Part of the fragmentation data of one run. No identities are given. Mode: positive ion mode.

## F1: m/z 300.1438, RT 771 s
284.352; 6 | 283.289; 100 | 282.272; 49 | 272.343; 11 | 265.193; 6 | 259.195; 9 | 258.033; 9 | 255.073; 10 | 252.068; 6 | 251.076; 5 | 240.225; 20 | 239.111; 17 | 225.143; 6 | 223.205; 3 | 212.097; 5 | 211.057; 3 | 204.262; 4 | 199.996; 7 | 169.214; 10 | 127.957; 10 | 106.064; 3 | 81.060; 3

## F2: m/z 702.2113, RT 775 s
685.366; 92 | 684.478; 35 | 683.579; 25 | 667.086; 51 | 666.336; 15 | 665.351; 10 | 658.671; 8 | 651.031; 10 | 642.410; 7 | 641.400; 6 | 639.839; 5 | 639.218; 12 | 618.077; 5 | 617.106; 25 | 613.474; 4 | 609.442; 4 | 608.325; 4 | 604.918; 4 | 581.058; 4 | 572.628; 5 | 566.055; 8 | 519.099; 6 | 503.218; 27 | 463.062; 6 | 444.929; 100 | 429.024; 63 | 382.216; 4 | 370.923; 50 | 354.966; 37 | 353.340; 5 | 315.002; 7 | 306.857; 5 | 297.017; 21 | 280.962; 11 | 227.168; 5 | 223.043; 22

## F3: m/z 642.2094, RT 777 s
559.969; 4 | 429.090; 8 | 384.922; 4 | 359.026; 8 | 355.069; 100 | 341.018; 18 | 285.009; 9 | 281.051; 15 | 267.000; 12 | 237.079; 38 | 223.063; 8 | 201.025; 4 | 195.225; 4 | 192.189; 4 | 163.060; 5 | 151.838; 4

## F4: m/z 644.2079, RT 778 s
627.448; 4 | 626.508; 3 | 609.060; 21 | 595.090; 100 | 594.242; 14 | 593.179; 3 | 579.113; 4 | 447.035; 22 | 446.111; 4 | 445.168; 6 | 373.052; 33 | 372.048; 17 | 371.038; 17 | 357.047; 28 | 356.060; 10 | 355.032; 15 | 224.939; 5 | 224.192; 3 | 223.079; 12

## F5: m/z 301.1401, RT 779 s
284.280; 7 | 283.272; 27 | 273.182; 4 | 259.103; 6 | 255.211; 5 | 245.115; 13 | 241.163; 6 | 240.225; 100 | 215.250; 8 | 207.232; 6 | 201.119; 5 | 197.105; 3 | 189.158; 5 | 165.008; 6 | 123.066; 5

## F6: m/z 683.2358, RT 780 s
674.283; 44 | 666.341; 39 | 665.318; 71 | 664.610; 35 | 658.083; 49 | 648.136; 10 | 639.266; 14 | 625.391; 25 | 623.069; 55 | 620.129; 10 | 609.308; 27 | 599.005; 23 | 598.082; 100 | 597.438; 21 | 565.027; 14 | 563.678; 11 | 546.904; 25 | 538.330; 10 | 527.347; 22 | 519.081; 15 | 511.035; 20 | 501.288; 12 | 497.296; 12 | 444.154; 19 | 439.299; 13 | 432.173; 14 | 419.304; 11 | 387.124; 23 | 385.219; 11 | 384.220; 21 | 378.936; 26 | 371.097; 60 | 357.063; 14 | 339.235; 24 | 328.850; 14 | 309.232; 21

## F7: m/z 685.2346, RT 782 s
668.550; 100 | 667.568; 90 | 666.671; 12 | 656.642; 27 | 655.490; 11 | 652.416; 24 | 649.431; 25 | 641.367; 20 | 627.210; 9 | 625.438; 14 | 619.025; 8 | 601.002; 32 | 600.078; 80 | 597.047; 9 | 570.789; 10 | 570.067; 22 | 549.841; 13 | 511.101; 13 | 460.434; 8 | 438.345; 10 | 430.159; 24 | 429.110; 10 | 409.436; 8 | 395.666; 7 | 365.373; 8 | 356.169; 10 | 355.232; 11 | 351.367; 10 | 342.164; 7 | 327.025; 17 | 325.817; 23 | 307.244; 9 | 267.103; 11 | 253.163; 12 | 221.004; 13 | 177.095; 9

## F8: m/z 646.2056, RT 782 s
629.323; 4 | 628.426; 5 | 627.516; 4 | 611.211; 12 | 610.467; 5 | 596.988; 100 | 595.175; 5 | 449.110; 10 | 448.192; 6 | 447.109; 10 | 374.981; 12 | 374.059; 13 | 373.075; 23 | 372.003; 5 | 371.067; 5 | 359.083; 13 | 358.069; 12 | 357.078; 13 | 355.996; 4 | 355.098; 6 | 224.104; 4 | 223.091; 6 | 209.964; 4 | 208.049; 3

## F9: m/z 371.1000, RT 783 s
355.069; 91 | 339.037; 5 | 299.061; 6 | 285.009; 100 | 281.051; 11 | 268.978; 3 | 266.999; 58 | 149.045; 6

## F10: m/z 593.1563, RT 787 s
585.472; 21 | 584.777; 100 | 576.837; 10 | 575.511; 68 | 574.511; 28 | 563.363; 5 | 559.442; 4 | 557.358; 10 | 551.265; 6 | 535.164; 16 | 533.507; 26 | 532.732; 13 | 530.840; 5 | 529.793; 7 | 516.720; 6 | 511.264; 5 | 509.034; 12 | 508.036; 14 | 507.376; 7 | 499.127; 4 | 491.469; 4 | 489.267; 7 | 477.027; 5 | 473.301; 5 | 461.375; 4 | 460.477; 7 | 459.192; 13 | 456.848; 7 | 421.119; 7 | 399.768; 4 | 376.973; 6 | 374.940; 4 | 370.974; 22 | 355.781; 4 | 355.059; 59 | 221.088; 8

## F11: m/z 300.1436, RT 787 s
283.204; 83 | 282.234; 100 | 265.177; 53 | 259.172; 11 | 254.311; 16 | 245.307; 5 | 242.263; 17 | 241.181; 12 | 240.025; 28 | 211.226; 9 | 208.213; 11 | 205.223; 7 | 199.918; 3 | 195.986; 6 | 195.182; 8 | 189.042; 5 | 186.134; 5 | 185.176; 10 | 182.119; 7 | 170.053; 4 | 168.183; 6 | 166.212; 5 | 134.111; 6 | 124.066; 8 | 110.942; 4 | 96.938; 3 | 85.115; 4 | 80.960; 5

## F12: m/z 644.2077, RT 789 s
627.384; 6 | 626.493; 4 | 609.193; 28 | 600.327; 7 | 595.077; 100 | 593.776; 6 | 592.932; 4 | 578.839; 4 | 559.137; 8 | 516.466; 3 | 447.154; 13 | 431.206; 7 | 373.093; 48 | 372.270; 13 | 371.094; 21 | 357.082; 25 | 356.133; 7 | 355.102; 25 | 253.100; 4 | 227.055; 4 | 225.056; 6 | 224.083; 10 | 223.069; 7 | 209.038; 6

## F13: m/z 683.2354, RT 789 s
674.386; 23 | 667.297; 10 | 666.494; 54 | 665.569; 52 | 664.645; 35 | 651.528; 14 | 649.436; 15 | 627.580; 20 | 625.355; 49 | 623.165; 55 | 621.167; 25 | 609.400; 32 | 607.409; 16 | 598.872; 25 | 598.000; 100 | 595.518; 13 | 585.048; 13 | 569.381; 13 | 564.521; 18 | 563.215; 18 | 555.065; 10 | 548.278; 22 | 547.161; 54 | 513.231; 18 | 501.351; 10 | 494.195; 14 | 461.191; 17 | 451.471; 10 | 429.265; 12 | 401.024; 12 | 371.172; 14 | 363.305; 19 | 357.219; 10 | 348.968; 11 | 311.342; 13 | 177.191; 12

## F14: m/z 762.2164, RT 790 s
641.787; 6 | 544.081; 6 | 533.378; 6 | 429.090; 16 | 415.036; 9 | 359.028; 16 | 357.344; 6 | 355.069; 100 | 341.016; 28 | 299.061; 22 | 294.678; 6 | 293.122; 5 | 285.009; 11 | 281.051; 26 | 236.783; 6 | 223.063; 20 | 184.073; 10 | 179.008; 5 | 168.068; 6 | 156.857; 5 | 153.052; 5 | 149.047; 6 | 144.064; 6 | 133.086; 8 | 113.127; 5 | 90.913; 7

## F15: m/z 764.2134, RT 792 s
746.438; 4 | 745.411; 3 | 729.107; 10 | 728.144; 5 | 727.012; 18 | 725.940; 4 | 505.011; 100 | 504.091; 33 | 503.018; 30 | 447.114; 10 | 446.114; 5 | 445.184; 7 | 431.095; 49 | 430.066; 21 | 429.096; 19 | 375.142; 4 | 373.037; 13 | 372.094; 4 | 371.071; 11 | 357.049; 22 | 356.050; 9 | 355.097; 13 | 342.982; 3 | 341.043; 4 | 298.956; 6 | 283.027; 16 | 282.093; 11 | 281.051; 23 | 222.968; 4

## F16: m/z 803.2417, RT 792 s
785.572; 100 | 784.526; 85 | 774.313; 21 | 769.397; 22 | 768.343; 41 | 766.361; 25 | 761.348; 30 | 760.349; 50 | 750.616; 17 | 745.493; 30 | 744.711; 34 | 743.491; 65 | 742.694; 33 | 741.654; 26 | 740.426; 33 | 731.745; 31 | 729.226; 19 | 722.374; 22 | 717.972; 38 | 714.482; 21 | 713.599; 20 | 699.135; 28 | 687.690; 21 | 683.515; 27 | 682.251; 26 | 673.180; 31 | 671.061; 47 | 666.961; 58 | 657.261; 20 | 626.744; 19 | 476.316; 35 | 473.168; 23 | 421.089; 25 | 420.466; 20 | 413.329; 96 | 409.166; 19

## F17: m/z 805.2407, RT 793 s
788.408; 19 | 787.575; 74 | 786.803; 100 | 770.330; 31 | 769.425; 35 | 761.652; 16 | 747.232; 31 | 746.361; 15 | 745.423; 93 | 744.690; 46 | 731.299; 14 | 729.298; 28 | 728.365; 20 | 722.853; 16 | 720.856; 81 | 720.047; 76 | 719.437; 31 | 714.194; 20 | 701.487; 14 | 685.322; 15 | 669.591; 34 | 668.811; 39 | 649.295; 20 | 643.352; 19 | 635.211; 15 | 627.422; 19 | 596.372; 30 | 591.400; 28 | 545.596; 20 | 485.084; 39 | 432.839; 15 | 397.168; 22 | 389.197; 18 | 376.361; 35 | 309.284; 19 | 180.878; 17

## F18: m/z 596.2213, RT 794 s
579.484; 68 | 578.456; 14 | 577.617; 4 | 538.194; 8 | 536.343; 8 | 533.058; 5 | 521.976; 3 | 519.157; 100 | 517.723; 7 | 511.909; 3 | 510.983; 12 | 509.172; 3 | 502.981; 5 | 495.189; 3 | 466.242; 5 | 460.095; 3 | 448.314; 3 | 407.354; 3 | 371.217; 22 | 327.241; 10 | 283.122; 9

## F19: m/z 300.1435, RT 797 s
283.220; 100 | 282.148; 78 | 268.127; 21 | 265.290; 35 | 263.897; 14 | 258.184; 21 | 254.199; 24 | 242.851; 4 | 242.135; 9 | 241.085; 11 | 240.144; 3 | 226.166; 4 | 225.177; 4 | 222.107; 14 | 213.256; 6 | 167.866; 5 | 155.075; 4 | 137.106; 8 | 110.117; 10 | 85.103; 3

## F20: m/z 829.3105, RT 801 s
819.971; 16 | 812.675; 66 | 811.569; 44 | 810.766; 33 | 795.516; 14 | 791.103; 14 | 785.556; 16 | 772.077; 29 | 769.363; 23 | 743.955; 100 | 719.236; 17 | 715.906; 19 | 699.705; 27 | 694.251; 20 | 693.348; 19 | 657.397; 16 | 649.559; 13 | 645.225; 12 | 583.448; 14 | 567.970; 26 | 542.585; 14 | 541.000; 19 | 523.268; 15 | 494.068; 81 | 493.070; 85 | 492.083; 41 | 484.992; 13 | 448.038; 12 | 446.952; 43 | 420.092; 20 | 419.136; 44 | 418.090; 57 | 417.122; 22 | 345.005; 19 | 344.068; 20 | 283.970; 22

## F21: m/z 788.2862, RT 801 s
739.673; 8 | 624.037; 9 | 334.996; 8 | 311.835; 9 | 291.171; 11 | 209.118; 8 | 184.073; 100 | 133.085; 15

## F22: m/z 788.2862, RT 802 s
780.126; 14 | 772.355; 26 | 771.563; 100 | 770.893; 45 | 770.139; 58 | 759.734; 11 | 755.994; 8 | 753.374; 15 | 752.646; 11 | 751.301; 11 | 731.318; 14 | 730.379; 10 | 729.114; 21 | 728.305; 16 | 727.540; 19 | 725.146; 20 | 716.691; 9 | 714.743; 9 | 708.764; 12 | 703.752; 43 | 702.615; 47 | 683.341; 9 | 674.434; 10 | 666.837; 21 | 658.379; 13 | 655.215; 17 | 653.060; 21 | 645.105; 9 | 603.392; 13 | 601.474; 11 | 584.523; 13 | 518.627; 14 | 513.364; 10 | 429.031; 7 | 353.251; 8 | 184.081; 25

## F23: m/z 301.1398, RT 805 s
284.077; 10 | 283.175; 10 | 282.267; 11 | 268.199; 3 | 259.076; 9 | 255.283; 5 | 245.128; 11 | 242.002; 5 | 241.176; 17 | 240.141; 100 | 228.974; 6 | 227.125; 10 | 203.177; 4 | 188.902; 4 | 163.131; 6 | 123.042; 5 | 113.111; 3

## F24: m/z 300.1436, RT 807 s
283.158; 100 | 282.219; 30 | 270.839; 8 | 269.219; 4 | 265.199; 18 | 254.181; 8 | 241.266; 7 | 240.217; 8 | 212.172; 5 | 199.989; 4 | 179.090; 3 | 171.105; 7 | 168.087; 10 | 161.056; 4 | 154.134; 4 | 153.104; 4 | 113.048; 6

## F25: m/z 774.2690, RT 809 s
757.619; 6 | 756.646; 16 | 755.885; 6 | 714.091; 6 | 689.088; 9 | 667.036; 79 | 665.573; 9 | 651.110; 6 | 593.095; 10 | 519.020; 5 | 445.010; 32 | 429.076; 100 | 428.339; 7 | 371.025; 28 | 354.963; 24 | 341.019; 6 | 297.007; 13 | 281.000; 4 | 222.930; 7

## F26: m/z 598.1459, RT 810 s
513.109; 17 | 497.281; 13 | 486.840; 12 | 475.002; 19 | 434.193; 13 | 359.029; 28 | 358.151; 12 | 355.069; 88 | 343.132; 42 | 341.049; 34 | 341.025; 32 | 328.118; 14 | 299.062; 45 | 285.009; 25 | 281.051; 100 | 266.998; 18 | 255.232; 23 | 225.042; 21 | 223.064; 97 | 218.164; 11 | 199.822; 14 | 176.214; 13 | 164.928; 31 | 149.045; 43 | 135.931; 11 | 93.921; 12

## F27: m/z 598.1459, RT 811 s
581.099; 100 | 580.420; 29 | 579.597; 6 | 578.991; 33 | 563.036; 17 | 513.106; 6 | 371.178; 4 | 359.096; 3 | 357.131; 8 | 355.007; 13 | 341.042; 17 | 299.006; 11 | 297.030; 22 | 283.001; 7 | 281.028; 24

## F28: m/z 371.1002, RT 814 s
355.069; 87 | 339.037; 4 | 299.062; 6 | 285.009; 100 | 281.051; 10 | 268.978; 3 | 266.999; 60 | 149.045; 5

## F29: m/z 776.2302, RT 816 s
429.088; 12 | 415.035; 6 | 371.101; 4 | 359.028; 22 | 355.069; 100 | 341.017; 35 | 299.061; 20 | 297.084; 3 | 285.009; 26 | 281.051; 35 | 266.999; 13 | 225.042; 9 | 223.064; 20 | 221.084; 3 | 207.033; 3 | 149.045; 11 | 147.066; 6

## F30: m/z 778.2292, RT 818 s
431.086; 12 | 430.088; 6 | 429.088; 9 | 417.032; 6 | 415.036; 4 | 373.100; 5 | 372.097; 4 | 371.100; 8 | 361.025; 22 | 360.029; 13 | 359.028; 22 | 357.067; 82 | 356.070; 52 | 355.069; 100 | 343.015; 28 | 342.018; 21 | 341.017; 39 | 301.059; 15 | 300.062; 11 | 299.061; 29 | 287.006; 12 | 286.010; 9 | 285.009; 32 | 283.048; 21 | 282.051; 15 | 281.051; 47 | 268.996; 7 | 267.998; 6 | 266.999; 21 | 225.045; 16 | 224.064; 8 | 223.063; 37 | 221.084; 6 | 207.032; 5 | 149.045; 26 | 147.066; 7

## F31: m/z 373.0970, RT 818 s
357.067; 100 | 301.057; 4 | 287.006; 83 | 286.010; 13 | 285.010; 22 | 283.047; 10 | 268.996; 55 | 267.998; 8 | 266.999; 14

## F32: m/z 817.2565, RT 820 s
800.661; 98 | 799.709; 100 | 798.644; 29 | 781.246; 15 | 769.021; 13 | 757.635; 4 | 754.392; 8 | 746.326; 76 | 741.112; 18 | 732.440; 27 | 719.523; 18 | 701.333; 5 | 685.425; 14 | 681.177; 19 | 679.547; 57 | 651.100; 11 | 623.419; 21 | 594.882; 34 | 578.106; 13 | 540.509; 41 | 472.014; 14 | 469.224; 6 | 459.257; 28 | 415.260; 6 | 381.285; 12 | 359.755; 10 | 341.241; 12 | 327.288; 23 | 276.152; 11 | 267.205; 14

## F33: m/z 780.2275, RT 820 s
745.071; 100 | 744.433; 54 | 742.798; 6 | 729.029; 7 | 523.099; 9 | 522.035; 5 | 521.054; 8 | 506.972; 30 | 505.978; 21 | 504.997; 35 | 504.028; 8 | 449.027; 12 | 448.137; 7 | 447.069; 17 | 445.973; 7 | 433.034; 10 | 432.056; 10 | 430.951; 19 | 430.028; 7 | 390.960; 4 | 375.040; 7 | 374.036; 10 | 373.022; 23 | 372.079; 12 | 371.057; 8 | 359.087; 6 | 357.997; 6 | 357.023; 14 | 356.025; 5 | 355.047; 9 | 343.006; 5 | 299.046; 9 | 297.096; 4 | 282.975; 11 | 281.988; 9 | 281.001; 11

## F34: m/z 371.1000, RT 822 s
355.069; 87 | 299.062; 7 | 285.009; 100 | 281.051; 10 | 268.979; 4 | 266.998; 63 | 149.045; 6

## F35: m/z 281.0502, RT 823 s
269.138; 8 | 267.000; 51 | 265.105; 100 | 262.241; 12 | 235.207; 58 | 223.134; 5 | 222.064; 18 | 220.757; 8 | 207.068; 91 | 206.077; 72 | 203.146; 37 | 193.159; 14 | 169.035; 12 | 167.116; 17 | 165.200; 50 | 161.197; 74 | 151.047; 31 | 83.091; 13

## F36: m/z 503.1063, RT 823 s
415.036; 50 | 359.028; 15 | 344.976; 33 | 341.017; 20 | 326.965; 26 | 299.061; 62 | 281.051; 100 | 239.095; 5 | 221.084; 24 | 167.055; 10 | 149.045; 89 | 147.065; 32

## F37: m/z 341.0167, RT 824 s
326.005; 47 | 324.944; 100 | 323.208; 7

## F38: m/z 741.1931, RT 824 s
724.792; 4 | 723.349; 8 | 709.152; 18 | 705.501; 3 | 656.161; 6 | 635.544; 4 | 625.869; 5 | 620.278; 3 | 605.992; 3 | 583.653; 5 | 581.473; 5 | 513.466; 4 | 503.104; 100 | 493.105; 4 | 429.116; 31 | 411.176; 4 | 369.384; 5 | 358.957; 6 | 355.147; 10 | 298.721; 10 | 285.259; 6 | 281.142; 58

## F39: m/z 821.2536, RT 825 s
763.542; 30 | 762.742; 11 | 762.010; 19 | 635.556; 17 | 599.056; 29 | 591.240; 11 | 536.437; 8 | 525.057; 5 | 524.151; 47 | 469.352; 37 | 451.026; 17 | 449.208; 14 | 430.213; 6 | 377.142; 43 | 375.110; 100 | 355.154; 32 | 326.335; 6 | 298.151; 8

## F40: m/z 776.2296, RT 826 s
429.087; 9 | 415.038; 6 | 371.099; 5 | 359.028; 22 | 355.069; 100 | 341.017; 32 | 299.061; 20 | 285.009; 22 | 281.051; 34 | 266.999; 12 | 225.043; 11 | 223.064; 19 | 149.045; 12 | 147.065; 3

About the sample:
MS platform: LTQ Velos ETD
Study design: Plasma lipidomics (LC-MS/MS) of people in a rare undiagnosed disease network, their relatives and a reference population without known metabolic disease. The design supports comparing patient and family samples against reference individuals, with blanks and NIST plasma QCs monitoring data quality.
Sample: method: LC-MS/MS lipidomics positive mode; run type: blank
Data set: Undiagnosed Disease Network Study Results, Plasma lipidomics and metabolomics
